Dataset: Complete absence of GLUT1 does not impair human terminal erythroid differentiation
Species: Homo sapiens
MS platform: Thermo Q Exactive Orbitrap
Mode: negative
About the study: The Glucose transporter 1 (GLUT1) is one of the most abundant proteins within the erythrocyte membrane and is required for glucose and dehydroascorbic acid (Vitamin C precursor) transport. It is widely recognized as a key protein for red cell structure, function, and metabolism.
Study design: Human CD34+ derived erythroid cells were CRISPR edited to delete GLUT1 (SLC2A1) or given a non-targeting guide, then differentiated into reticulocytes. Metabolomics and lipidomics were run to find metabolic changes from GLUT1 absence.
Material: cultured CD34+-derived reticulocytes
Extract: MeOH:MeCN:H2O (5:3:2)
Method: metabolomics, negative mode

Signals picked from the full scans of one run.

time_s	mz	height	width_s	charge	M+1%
90	173.0069	1.9e3	5	-	-
90	138.8887	1.7e3	27	-	-
90	144.0734	1.4e3	8	-	-
91	208.0608	3.5e3	6	-	-
91	238.8843	1.9e3	6	-	-
91	109.0280	1.5e3	7	-	-
91	238.9537	1.8e3	10	-	-
92	136.8903	4.4e4	29	-	-
92	171.0111	3.5e4	7	1	7
92	387.0973	1.4e3	13	-	-
92	160.0145	1.3e3	4	-	-
92	98.9704	1.8e3	8	-	-
92	118.9312	1.6e3	5	-	-
92	731.1775	1.5e3	5	-	-
92	238.9994	1.3e3	4	-	-
93	132.8988	8.5e3	26	-	-
93	74.9922	5.1e3	14	-	-
93	224.0318	2.1e3	8	-	-
93	150.0079	1.4e3	4	-	-
94	156.9539	2.1e3	8	-	-
94	135.8934	1.7e4	29	-	-
94	147.0269	2.5e3	21	-	-
94	190.8874	1.3e3	8	-	-
94	176.9593	1.2e3	4	-	-
95	87.0072	1.2e4	7	-	-
95	180.8586	2.5e3	9	-	-
95	196.9049	2.2e3	15	-	-
95	108.9360	2.1e3	14	-	-
95	314.9687	1.7e3	5	-	-
95	123.9792	1.4e3	3	-	-
95	96.9206	2.4e3	14	-	-
96	310.9351	2.0e3	14	-	-
96	145.0970	1.8e3	7	-	-
96	132.9435	1.6e3	18	-	-
96	152.9148	1.5e3	3	-	-
96	239.0868	1.5e3	3	-	-
96	84.9891	3.2e4	7	-	-
96	114.9326	1.5e4	11	-	-
96	118.9649	8.4e3	30	-	-
96	117.0029	6.3e3	20	-	-
